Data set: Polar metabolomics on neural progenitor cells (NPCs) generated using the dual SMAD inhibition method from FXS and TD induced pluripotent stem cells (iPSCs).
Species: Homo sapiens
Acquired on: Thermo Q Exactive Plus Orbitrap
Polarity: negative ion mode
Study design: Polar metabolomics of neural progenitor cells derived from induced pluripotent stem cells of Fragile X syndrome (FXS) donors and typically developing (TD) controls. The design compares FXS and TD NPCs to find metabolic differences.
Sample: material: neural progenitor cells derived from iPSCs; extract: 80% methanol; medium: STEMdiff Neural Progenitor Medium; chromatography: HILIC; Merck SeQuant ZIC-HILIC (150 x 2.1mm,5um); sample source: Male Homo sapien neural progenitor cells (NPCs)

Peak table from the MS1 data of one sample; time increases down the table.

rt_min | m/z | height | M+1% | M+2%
4.34 | 282.111 | 2.5e5 | - | -
4.34 | 207.052 | 2.4e5 | - | -
4.34 | 127.014 | 2.4e5 | - | -
4.34 | 204.052 | 2.4e5 | - | -
4.34 | 259.095 | 2.4e5 | - | -
4.34 | 199.098 | 2.3e5 | - | -
4.34 | 268.095 | 2.3e5 | - | -
4.34 | 154.025 | 2.3e5 | - | -
4.34 | 201.041 | 2.3e5 | - | -
4.34 | 195.052 | 2.2e5 | - | -
4.34 | 175.025 | 2.1e5 | - | -
4.34 | 245.079 | 2.1e5 | - | -
4.34 | 215.104 | 2.0e5 | - | -
4.34 | 134.059 | 2.0e5 | - | -
4.34 | 219.052 | 2.0e5 | - | -
4.34 | 178.081 | 1.9e5 | - | -
4.34 | 163.025 | 1.9e5 | - | -
4.34 | 153.041 | 1.9e5 | - | -
4.34 | 199.081 | 1.9e5 | - | -
4.34 | 235.083 | 1.7e5 | - | -
4.34 | 192.052 | 1.6e5 | - | -
4.34 | 160.087 | 1.6e5 | - | -
4.34 | 147.074 | 1.6e5 | - | -
4.34 | 93.019 | 1.6e5 | - | -
4.34 | 174.086 | 1.6e5 | - | -
4.34 | 209.067 | 1.6e5 | - | -
4.34 | 173.065 | 1.6e5 | - | -
4.34 | 236.094 | 1.5e5 | - | -
4.34 | 181.072 | 1.5e5 | - | -
4.34 | 101.034 | 1.5e5 | - | -
4.34 | 196.072 | 1.5e5 | - | -
4.34 | 175.098 | 1.5e5 | - | -
4.34 | 151.025 | 1.4e5 | - | -
4.34 | 102.018 | 1.4e5 | - | -
4.34 | 298.106 | 1.3e5 | - | -
4.34 | 110.036 | 1.3e5 | - | -
4.34 | 250.094 | 1.2e5 | - | -
4.34 | 247.095 | 1.2e5 | - | -
4.36 | 439.212 | 6.7e5 | - | -
4.36 | 134.046 | 3.3e5 | - | -
4.36 | 96.019 | 1.3e5 | - | -
4.38 | 461.194 | 2.5e5 | - | -
4.38 | 96.976 | 2.1e5 | - | -
4.38 | 249.055 | 1.4e5 | 15 | -
4.39 | 438.218 | 3.1e5 | - | -
4.41 | 146.081 | 3.3e5 | - | -
4.41 | 218.113 | 2.0e5 | - | -
4.41 | 120.032 | 2.0e5 | - | -
4.41 | 203.068 | 1.7e5 | - | -
4.41 | 178.025 | 1.3e5 | - | -
4.41 | 445.200 | 3.6e5 | 21 | -
4.43 | 154.061 | 3.8e5 | - | -
4.43 | 106.043 | 3.8e5 | - | -
4.43 | 187.098 | 2.8e5 | - | -
4.43 | 189.089 | 2.3e5 | - | -
4.43 | 132.029 | 2.2e5 | - | -
4.43 | 174.030 | 2.2e5 | - | -
4.43 | 192.088 | 2.2e5 | - | -
4.43 | 186.066 | 2.1e5 | - | -
4.43 | 129.029 | 1.8e5 | - | -
4.43 | 254.080 | 1.7e5 | - | -
4.45 | 106.036 | 3.2e5 | - | -
4.45 | 73.028 | 3.0e5 | - | -
4.45 | 106.048 | 2.9e5 | - | -
4.45 | 281.099 | 2.7e5 | - | -
4.45 | 119.048 | 2.2e5 | - | -
4.45 | 220.106 | 2.0e5 | - | -
4.45 | 122.054 | 1.9e5 | - | -
4.45 | 112.998 | 1.7e5 | - | -
4.45 | 103.029 | 1.6e5 | - | -
4.45 | 145.059 | 1.6e5 | - | -
4.45 | 141.020 | 1.6e5 | - | -
4.45 | 108.027 | 1.6e5 | - | -
4.45 | 188.065 | 1.5e5 | - | -
4.45 | 165.066 | 1.5e5 | - | -
4.45 | 126.055 | 1.4e5 | - | -
4.46 | 459.196 | 1.3e5 | 19 | -
4.48 | 322.077 | 6.0e5 | - | -
4.48 | 194.056 | 2.2e5 | - | -
4.48 | 71.012 | 1.9e5 | - | -
4.48 | 102.055 | 1.6e5 | - | -
4.48 | 321.081 | 1.6e5 | - | -
4.50 | 240.084 | 5.9e5 | - | -
4.50 | 400.054 | 3.7e5 | - | -
4.50 | 107.049 | 2.9e5 | - | -
4.50 | 220.107 | 2.1e5 | - | -
4.50 | 115.002 | 1.5e5 | - | -
4.51 | 262.067 | 2.0e5 | - | -
4.53 | 212.075 | 1.8e5 | - | -
4.55 | 94.037 | 1.9e5 | - | -
4.55 | 182.963 | 1.4e5 | - | -
4.55 | 392.069 | 2.0e5 | 15 | -
4.57 | 251.078 | 9.7e5 | - | -
4.60 | 88.039 | 1.1e6 | - | -
4.60 | 110.043 | 7.7e5 | - | -
4.60 | 95.060 | 4.5e5 | - | -
4.60 | 219.088 | 3.3e5 | - | -
4.60 | 137.054 | 3.3e5 | - | -
4.60 | 267.100 | 3.1e5 | - | -
4.60 | 186.041 | 2.5e5 | - | -
